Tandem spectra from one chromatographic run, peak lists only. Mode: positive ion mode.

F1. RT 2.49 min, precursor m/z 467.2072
mz           INTENSITY
467.206      100
449.196      24
324.114      12
450.196      10
241.112      6
282.104      5
285.106      4
410.190      4
211.065      3
224.086      3

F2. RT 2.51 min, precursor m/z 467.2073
mz           INTENSITY
467.207      100
449.197      21
241.114      9
324.114      7
305.827      5
285.103      5
450.199      4
282.099      3
411.187      3
239.098      3
410.186      3

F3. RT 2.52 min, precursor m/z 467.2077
mz           INTENSITY
467.207      100
449.197      25
324.113      13
450.198      8
241.114      8
285.102      5
282.102      5
325.116      5

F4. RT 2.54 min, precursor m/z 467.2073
mz           INTENSITY
467.207      100
449.196      22
241.115      7
324.112      7
451.201      6
450.198      5
285.102      5
282.102      4
449.272      4

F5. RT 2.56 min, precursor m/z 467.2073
mz           INTENSITY
467.208      100
449.195      23
324.114      7
241.113      5
285.104      4

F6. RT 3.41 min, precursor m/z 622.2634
mz           INTENSITY
622.263      100
604.249      4
507.201      4
540.001      3
576.256      3

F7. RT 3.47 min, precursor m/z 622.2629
mz           INTENSITY
622.263      100
576.262      3
540.005      3
507.199      3
604.257      2
477.188      2

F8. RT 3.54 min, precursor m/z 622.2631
mz           INTENSITY
622.263      100
507.201      6
540.008      2
477.186      2
604.256      2

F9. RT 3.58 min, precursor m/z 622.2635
mz           INTENSITY
622.262      100
507.196      5
604.254      5
540.005      3

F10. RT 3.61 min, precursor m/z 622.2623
mz           INTENSITY
622.263      100
507.198      6
477.986      4

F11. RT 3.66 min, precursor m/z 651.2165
mz           INTENSITY
651.215      100
649.309      12
536.151      11
337.043      6
649.223      6
404.092      5
319.033      4
503.153      4
605.209      3

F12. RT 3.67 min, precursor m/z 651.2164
mz           INTENSITY
651.215      100
649.309      33
633.200      10
649.221      9
337.045      9
536.154      8
605.213      7
249.120      6
277.023      5

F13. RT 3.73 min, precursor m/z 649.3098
mz           INTENSITY
649.311      100
283.102      4

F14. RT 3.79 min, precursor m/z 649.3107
mz           INTENSITY
649.309      100

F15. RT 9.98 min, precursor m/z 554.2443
mz           INTENSITY
554.244      100
536.235      13
537.233      5
520.268      5
500.219      4
395.261      4
484.240      4
485.248      3
502.257      3

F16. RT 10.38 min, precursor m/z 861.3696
mz           INTENSITY
861.369      100
640.280      97
641.282      28
216.025      26
174.015      17
276.046      15
188.031      13
312.191      12
839.390      12
359.083      10
656.243      9
377.092      9
796.386      9
642.287      8
426.222      7
248.052      6
198.014      6
635.264      6

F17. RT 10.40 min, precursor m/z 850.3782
mz           INTENSITY
839.387      100
840.392      52
634.263      35
841.391      15
635.266      11
652.274      11
640.279      9
735.309      8
650.235      7
618.300      6
727.359      6
651.239      6
216.025      6
619.300      5
842.401      5
693.292      5
839.484      5
597.317      4

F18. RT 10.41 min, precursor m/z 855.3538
mz           INTENSITY
640.280      100
634.262      81
839.387      55
840.392      26
618.299      24
216.026      23
635.267      22
174.015      18
641.282      18
727.357      18
312.189      15
188.030      14
276.047      12
506.270      12
636.266      12
656.245      12
728.366      12
619.303      11

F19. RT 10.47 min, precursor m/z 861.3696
mz           INTENSITY
640.280      100
861.371      99
216.025      37
641.284      37
174.015      18
340.227      16
276.046      15
299.062      11
188.031      10
312.190      10
635.267      10
796.377      9
408.214      9
359.084      9
426.220      8
186.077      8
331.052      8
642.282      8

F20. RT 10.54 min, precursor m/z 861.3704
mz           INTENSITY
861.369      100
640.279      79
216.025      34
641.284      29
312.190      18
174.015      16
796.384      12
276.045      12
188.030      10
299.060      10
642.286      9
198.014      9
377.091      8
634.263      7
426.223      7
391.071      6
839.389      6
248.052      6

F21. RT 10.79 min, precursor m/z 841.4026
mz           INTENSITY
318.242      100
841.402      58
474.284      52
839.390      36
204.088      31
352.113      29
168.067      27
620.314      27
618.298      23
372.252      22
586.311      20
222.078      20
319.245      19
390.262      17
244.079      17
186.077      17
475.287      16
622.331      16

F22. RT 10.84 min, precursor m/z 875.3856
mz           INTENSITY
875.385      100
654.297      73
655.299      27
216.025      27
276.045      14
853.404      14
174.015      12
359.081      10
326.206      10
188.031      8
632.314      7
377.092      7
198.015      7
854.414      7
206.041      6
440.238      5
810.399      5
741.375      5

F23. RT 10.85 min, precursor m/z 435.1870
mz           INTENSITY
200.024      100
306.242      16
240.232      12
360.253      12
204.066      11
222.078      9
240.087      8
325.145      8
307.246      8
205.196      7
223.206      7
378.264      7
352.111      6
201.027      6
431.275      5
290.249      5
149.136      5
252.030      5

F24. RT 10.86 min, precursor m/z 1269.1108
mz           INTENSITY
853.404      100
854.407      41
855.409      11
610.332      3

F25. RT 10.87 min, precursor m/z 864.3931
mz           INTENSITY
853.404      100
854.408      42
855.411      13
648.279      13
632.315      5
654.296      5
649.283      4
749.327      4
664.252      3
610.331      3
666.290      3
644.315      3
655.298      3
741.378      3
244.079      2
856.415      2
611.337      2

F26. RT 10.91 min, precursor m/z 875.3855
mz           INTENSITY
875.387      100
654.296      89
655.299      32
216.025      29
276.046      20
174.015      14
853.406      11
440.239      11
810.398      11
326.206      11
867.419      10
359.083      10
589.309      8
188.031      8
656.302      8
198.015      7
377.094      7
331.051      6

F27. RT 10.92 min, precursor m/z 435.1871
mz           INTENSITY
200.024      100
306.242      32
431.274      24
240.233      19
360.254      19
432.282      16
320.188      12
204.065      11
222.077      9
240.087      8
205.197      8
223.080      8
318.239      7
400.247      7
201.027      7
182.016      7
325.144      6
223.206      6

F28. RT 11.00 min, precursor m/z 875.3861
mz           INTENSITY
656.313      100
875.387      63
216.025      56
654.296      45
657.315      39
276.046      32
174.016      29
855.417      21
650.295      19
188.030      16
377.093      14
812.411      14
244.080      14
655.300      13
867.420      13
206.042      13
198.016      12
651.298      12

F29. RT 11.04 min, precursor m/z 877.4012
mz           INTENSITY
877.402      100
656.312      67
657.315      27
216.025      26
276.045      14
174.015      12
855.419      9
359.083      8
875.385      7
377.093      7
654.295      7
188.030      6
812.415      6
658.319      6
328.222      6
331.052      5
672.275      5
198.016      5

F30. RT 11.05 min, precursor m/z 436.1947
mz           INTENSITY
200.024      100
240.087      36
352.113      32
325.651      24
308.257      17
222.076      16
242.249      12
326.151      9
322.205      7
182.015      7
201.027      6
241.092      6
158.015      6
353.117      6
204.067      6
156.067      5
362.269      5
334.653      5

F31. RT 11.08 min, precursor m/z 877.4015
mz           INTENSITY
877.401      100
656.311      64
658.328      35
657.314      26
216.025      24
767.393      19
174.015      13
276.045      13
659.331      13
546.303      12
855.420      11
328.223      9
812.411      9
768.396      8
198.015      8
359.083      8
244.079      8
377.092      8

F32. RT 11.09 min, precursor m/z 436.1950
mz           INTENSITY
200.024      100
240.087      33
352.112      25
222.077      20
308.258      19
322.205      18
242.247      10
326.152      9
241.091      9
201.026      8
182.014      7
204.087      7
334.270      6
309.263      6
363.213      6
315.193      6
181.051      5
205.052      5

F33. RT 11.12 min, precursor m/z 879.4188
mz           INTENSITY
879.419      100
658.329      39
767.391      22
877.401      22
656.311      16
659.332      14
546.302      11
244.080      10
768.393      7
216.025      6
657.314      5
547.305      3
660.336      3
855.418      3
174.015      3
276.046      3
328.221      2
377.091      2

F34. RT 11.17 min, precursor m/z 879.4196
mz           INTENSITY
879.420      100
658.329      40
877.402      35
656.313      30
767.393      22
659.331      20
546.303      13
244.079      9
768.395      8
216.025      8
657.316      7
174.015      6
544.268      6
276.045      5
547.304      5
855.419      5
660.336      4
528.291      3

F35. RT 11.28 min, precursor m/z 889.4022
mz           INTENSITY
889.402      100
668.311      61
669.315      22
216.025      22
867.420      13
276.045      12
340.221      11
174.015      10
188.031      7
646.332      6
868.423      6
377.092      6
824.413      6
670.317      5
198.015      5
244.080      5
359.082      5
662.294      5

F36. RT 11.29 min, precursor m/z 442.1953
mz           INTENSITY
200.024      100
320.258      17
331.651      17
374.268      11
240.087      11
254.248      11
201.028      9
222.077      9
392.279      7
332.153      7
204.068      6
352.114      6
237.222      6
219.212      6
363.212      6
340.656      5
182.014      5
362.202      5

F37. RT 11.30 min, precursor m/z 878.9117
mz           INTENSITY
867.419      100
868.422      43
662.295      12
869.426      10
668.312      4
646.329      4
663.300      4
755.392      3
763.342      3
680.303      3
244.081      2

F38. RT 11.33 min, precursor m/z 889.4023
mz           INTENSITY
889.402      100
668.312      64
669.315      25
216.026      23
340.222      13
174.015      11
276.046      11
188.031      10
377.092      8
867.422      7
359.083      6
670.318      6
824.413      5
868.423      5
266.060      5
198.015      5
206.042      4
825.414      4

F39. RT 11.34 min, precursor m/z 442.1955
mz           INTENSITY
200.024      100
320.258      17
331.651      16
204.067      16
237.222      13
201.026      12
254.247      12
240.088      11
374.267      9
222.078      9
352.112      7
332.152      6
204.087      5
204.018      5
219.211      5
195.151      5
255.248      4
321.260      4

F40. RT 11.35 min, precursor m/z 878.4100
mz           INTENSITY
867.420      100
868.422      39
869.425      12
662.294      11
663.298      5
668.312      5
646.330      4
660.346      3
624.348      3
680.268      3
755.392      3
870.429      3
669.315      3
678.267      2
680.303      2

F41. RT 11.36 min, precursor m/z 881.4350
mz           INTENSITY
867.419      100
881.435      88
868.423      46
646.329      40
660.345      40
668.311      33
662.294      31
755.392      28
534.303      19
244.079      19
216.025      18
869.425      18
669.315      16
661.349      16
663.297      14
647.332      14
756.396      10
276.046      10

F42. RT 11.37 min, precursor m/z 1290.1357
mz           INTENSITY
867.419      100
868.423      44
869.425      15
870.429      3
624.351      3
881.436      3

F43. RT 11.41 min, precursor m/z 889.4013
mz           INTENSITY
889.401      100
668.311      74
670.325      45
216.025      36
669.316      26
276.045      19
671.329      17
174.015      16
340.221      15
377.092      13
359.081      12
188.031      11
664.307      10
373.060      10
198.015      9
824.412      8
436.242      7
454.252      7

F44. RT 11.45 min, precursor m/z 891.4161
mz           INTENSITY
891.416      100
670.326      74
216.025      29
671.330      28
889.400      27
668.312      20
276.046      15
188.030      15
174.016      11
669.315      10
342.237      10
206.041      9
377.091      9
359.083      9
869.431      7
672.339      7
826.430      7
198.014      6

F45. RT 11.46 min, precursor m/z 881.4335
mz           INTENSITY
869.434      100
881.434      73
664.310      51
870.436      49
648.345      40
660.344      37
867.421      35
670.329      30
244.079      20
216.025      18
757.408      15
534.303      15
661.350      15
871.439      14
755.396      14
649.347      14
868.425      14
536.315      14

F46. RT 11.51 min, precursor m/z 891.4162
mz           INTENSITY
891.417      100
670.328      86
216.025      34
671.331      28
174.015      26
889.399      25
668.313      23
276.046      23
359.083      13
331.051      11
672.346      11
206.040      10
342.237      10
377.092      10
188.031      9
317.071      8
781.406      7
198.016      7

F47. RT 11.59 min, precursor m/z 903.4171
mz           INTENSITY
903.417      100
682.328      61
683.331      22
216.025      20
276.045      15
881.434      10
174.015      10
188.031      9
359.081      8
684.331      7
354.238      7
377.092      6
838.430      6
198.015      5
331.052      5
468.268      5
248.050      4
317.070      3

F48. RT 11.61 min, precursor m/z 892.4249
mz           INTENSITY
881.435      100
882.438      45
883.440      15
676.312      11
660.345      5
682.327      4
677.312      3
683.333      3
884.442      3
694.319      3
889.403      2
638.367      2
692.284      2

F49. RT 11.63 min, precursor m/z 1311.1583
mz           INTENSITY
881.434      100
882.438      40
883.440      10
638.364      3
884.445      2
903.411      2

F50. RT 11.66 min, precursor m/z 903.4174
mz           INTENSITY
903.417      100
682.327      57
683.329      24
216.025      23
174.015      13
276.046      12
354.237      9
188.031      7
359.081      7
838.428      6
198.014      6
377.092      6
617.339      6
248.049      5
881.436      5
684.333      4
895.452      4
266.061      4

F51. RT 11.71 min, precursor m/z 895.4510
mz           INTENSITY
895.451      100
674.360      59
881.434      39
676.310      30
675.365      21
882.435      20
883.451      17
419.219      15
462.259      15
244.080      12
677.312      12
548.318      11
660.343      9
683.331      9
216.024      9
769.411      9
770.407      9
276.046      8

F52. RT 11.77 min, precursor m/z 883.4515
mz           INTENSITY
883.450      100
881.434      37
662.361      35
771.422      21
660.347      16
244.079      16
663.364      14
772.427      10
769.407      9
550.333      9
661.348      6
548.319      5
664.367      3
770.411      3
551.337      3
773.428      2
549.321      2
532.320      2

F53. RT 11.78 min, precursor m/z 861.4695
mz           INTENSITY
352.113      100
336.289      52
204.088      45
240.088      44
334.274      33
186.077      31
168.067      25
222.077      23
490.317      19
640.377      16
353.117      16
204.066      14
492.330      11
156.068      10
638.368      10
337.293      8
205.051      7
388.284      7

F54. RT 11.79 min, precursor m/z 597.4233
mz           INTENSITY
597.423      100
595.379      11
431.276      5
432.279      1
595.859      1
337.253      1
412.281      1
357.236      1

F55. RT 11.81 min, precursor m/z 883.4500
mz           INTENSITY
883.450      100
881.434      96
662.360      45
660.344      31
771.424      31
769.408      23
663.364      21
244.080      20
548.318      15
772.428      14
661.348      13
550.332      12
773.429      5
770.411      4
245.084      3
549.323      3
226.951      3
551.337      3

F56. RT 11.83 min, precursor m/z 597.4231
mz           INTENSITY
597.423      100
595.379      16
431.275      5

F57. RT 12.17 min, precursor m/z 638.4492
mz           INTENSITY
638.449      100
337.235      15
634.383      8
472.303      8
339.250      8
633.375      7
200.954      7
226.953      6
635.377      5
473.308      5

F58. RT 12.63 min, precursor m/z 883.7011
mz           INTENSITY
883.703      100
881.704      26
158.968      8
174.955      6
881.425      5

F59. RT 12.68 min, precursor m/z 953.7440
mz           INTENSITY
953.743      100
226.952      9
297.300      6
158.968      6

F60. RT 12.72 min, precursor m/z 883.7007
mz           INTENSITY
883.700      100
881.705      34
200.953      4
478.879      4

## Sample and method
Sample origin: Streptomyces
MS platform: Bruker maXis ESI Quadrupole TOF
Preparation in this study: Strains grown on YPM agar up to 14 days; agar cores extracted with MeOH, SPE (Evolute ABN), C18 UPLC with water/MeOH 0.1% formic acid gradient, Bruker maXis Q-TOF positive ESI, m/z 150-1550.
Medium: YPM agar
Material: agar culture extract
Extract: methanol, solid phase extraction
Tags: Streptomyces, Insect-associated
